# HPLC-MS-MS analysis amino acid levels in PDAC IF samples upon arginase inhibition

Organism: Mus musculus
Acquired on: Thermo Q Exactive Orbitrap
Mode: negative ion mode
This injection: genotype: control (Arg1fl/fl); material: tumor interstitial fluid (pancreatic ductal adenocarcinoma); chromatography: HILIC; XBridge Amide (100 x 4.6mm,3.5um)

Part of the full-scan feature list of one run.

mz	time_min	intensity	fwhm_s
130.0925	12.39	1.7e4	10
105.0458	12.42	8.3e4	101
89.0022	12.42	7.4e4	37
89.0149	12.42	5.1e4	10
88.8493	12.42	4.9e4	21
89.0371	12.42	2.9e4	9
140.9718	12.42	2.4e4	49
74.0249	12.47	4.3e5	9
89.0285	12.47	9.6e4	6
115.0514	12.47	1.5e4	56
140.9862	12.49	2.7e4	9
125.9002	12.49	2.4e4	32
294.0288	12.49	1.5e4	57
142.9987	12.54	6.3e4	24
155.0079	12.54	1.8e4	54
98.9718	12.57	6.9e5	21
398.0318	12.57	1.6e4	74
89.0341	12.62	4.4e4	22
238.9116	12.62	3.1e4	18
236.9160	12.62	3.0e4	25
89.4172	12.62	2.0e4	35
98.9719	12.64	6.8e5	14
74.0249	12.64	4.3e5	26
296.9375	12.64	1.8e4	20
323.1464	12.64	1.7e4	30
260.9525	12.72	1.8e4	39
116.9726	12.79	5.7e5	59
92.9280	12.79	2.0e5	11
61.0203	12.79	3.3e4	17
140.9864	12.79	2.8e4	49
96.9221	12.79	2.1e4	33
88.6351	12.79	1.7e4	15
103.0400	12.82	6.6e5	20
114.0561	12.82	6.0e5	29
90.0281	12.84	6.3e5	6
141.0115	12.84	5.3e4	61
142.9987	12.84	5.3e4	23
135.0300	12.84	2.9e4	8
119.0309	12.84	2.5e4	29
88.6345	12.84	2.0e4	30
228.9934	12.87	7.1e4	126
61.9866	12.87	2.5e4	41
270.9349	12.87	1.7e4	76
89.2009	12.89	6.4e4	8
247.9900	12.92	1.9e4	12
140.6674	12.92	1.5e4	11
89.0331	12.94	4.2e4	6
130.0592	12.94	1.6e4	68
89.0360	12.97	3.7e4	9
173.1297	12.97	2.0e4	17
137.1046	13.00	6.2e5	26
121.0295	13.00	6.1e5	163
141.0119	13.00	6.0e4	94
89.0343	13.00	3.7e4	12
89.0437	13.02	3.4e4	17
117.0387	13.02	1.7e4	59
156.9844	13.05	3.2e4	29
125.9001	13.05	2.3e4	25
164.0118	13.05	1.6e4	26
87.0091	13.07	4.1e5	41
61.0203	13.07	3.2e4	8
140.9724	13.07	2.1e4	17
98.9719	13.10	3.3e5	18
89.0151	13.10	5.4e4	23
192.9585	13.12	1.5e4	46
121.0296	13.15	6.3e5	12
137.1046	13.15	5.8e5	9
74.0249	13.15	3.7e5	17
227.9997	13.15	1.7e4	121
125.9002	13.17	2.7e4	17
141.0260	13.17	1.7e4	9
98.9668	13.20	4.6e5	166
61.0203	13.25	3.1e4	14
89.0022	13.28	8.4e4	9
151.0515	13.28	1.8e4	71
75.0089	13.30	3.9e5	184
142.9986	13.30	4.8e4	19
156.9845	13.30	3.1e4	25
88.9374	13.33	2.5e4	22
89.4174	13.35	3.7e4	22
88.6345	13.35	3.6e4	22
73.0296	13.38	3.8e5	43
74.0249	13.40	4.1e5	39
136.1014	13.40	1.9e4	112
137.1046	13.43	5.5e5	16
75.0089	13.43	3.8e5	14
98.9718	13.43	3.7e5	22
92.0346	13.43	1.3e5	173
146.9660	13.43	1.3e5	82
89.1128	13.43	5.8e4	26
88.8493	13.43	5.0e4	32
88.9361	13.43	4.9e4	25
200.9859	13.43	2.4e4	29
254.0154	13.43	2.4e4	105
175.9533	13.43	1.6e4	26
290.9047	13.43	1.6e4	48
312.8981	13.43	1.6e4	22
121.0295	13.46	6.5e5	19
87.0091	13.46	4.6e5	12
268.7789	13.46	5.2e4	80
89.0344	13.46	4.2e4	12
119.0306	13.51	2.7e4	51
130.0824	13.51	1.7e4	83
119.0394	13.53	2.7e4	197
332.9518	13.53	1.6e4	63
60.0199	13.56	2.9e4	19
87.0091	13.59	4.7e5	8
89.0345	13.59	4.8e4	12
142.9987	13.61	3.7e4	19
277.1810	13.61	1.6e4	180
98.9668	13.64	4.3e5	22
89.0154	13.64	5.2e4	25
61.9866	13.64	2.5e4	25
140.9862	13.66	2.6e4	23
276.9317	13.66	1.6e4	22
137.1046	13.71	5.2e5	37
89.0142	13.71	4.2e4	8
121.0140	13.74	2.3e4	110
167.9834	13.74	1.5e4	34
87.0091	13.79	5.2e5	12
89.0152	13.82	4.6e4	20
156.9844	13.84	2.8e4	37
75.0089	13.87	4.3e5	18
89.0143	13.87	5.1e4	6
125.9001	13.87	3.8e4	34
130.0511	13.89	1.4e5	168
124.9994	13.89	1.6e4	62
89.0026	13.92	8.0e4	17
270.7785	13.92	5.1e4	85
135.0299	13.92	2.6e4	25
294.9605	13.92	1.8e4	83
98.9668	13.95	4.6e5	15
129.0558	13.95	3.3e5	211
125.9003	13.95	3.4e4	23
88.9373	13.95	3.3e4	25
61.9899	13.95	2.5e4	23
75.0089	13.97	4.5e5	6
279.9969	13.97	1.9e4	59
272.7757	14.00	2.0e4	91
61.0203	14.07	3.4e4	11
89.0470	14.10	6.0e4	8
329.9590	14.10	1.6e4	17
98.9668	14.13	4.3e5	22
89.1999	14.15	3.6e4	19
343.9953	14.15	3.5e4	29
89.4171	14.15	2.6e4	22
156.9851	14.15	2.5e4	37
96.9874	14.15	1.6e4	14
129.0558	14.18	3.4e5	11
92.0346	14.18	1.5e5	43
122.0248	14.18	7.0e4	140
89.0158	14.23	5.5e4	11
89.0025	14.28	8.8e4	11
119.0306	14.28	3.2e4	63
156.9841	14.28	2.7e4	31
92.0346	14.33	1.6e5	14
125.9002	14.33	3.5e4	36
137.1046	14.36	4.2e5	12
61.0202	14.36	3.5e4	12
88.9960	14.38	1.8e4	23
89.2008	14.41	6.5e4	12
141.0119	14.41	3.9e4	23
98.9667	14.43	4.3e5	6
88.9374	14.46	3.0e4	11
129.0558	14.49	3.8e5	14
89.0017	14.49	9.5e4	16
154.9966	14.49	1.7e4	82
75.0089	14.51	5.0e5	40
114.9363	14.51	2.6e4	36
92.0346	14.54	1.9e5	9
88.9361	14.54	6.2e4	11
89.0339	14.54	6.2e4	11
89.0146	14.54	4.5e4	22
89.0476	14.56	9.1e4	11
89.0148	14.62	6.5e4	20
129.0558	14.67	4.3e5	14
114.9362	14.67	3.0e4	9
105.9604	14.67	1.6e4	40
122.0248	14.69	7.8e4	32
89.0023	14.72	9.4e4	20
75.0089	14.77	4.7e5	11
141.0126	14.77	3.4e4	9
125.9001	14.80	3.5e4	12
141.0631	14.80	1.8e4	17
62.0017	14.80	1.5e4	29
119.0708	14.80	1.5e4	18
98.9668	14.82	5.9e5	23
92.0346	14.82	1.9e5	18
88.9974	14.85	1.6e4	20
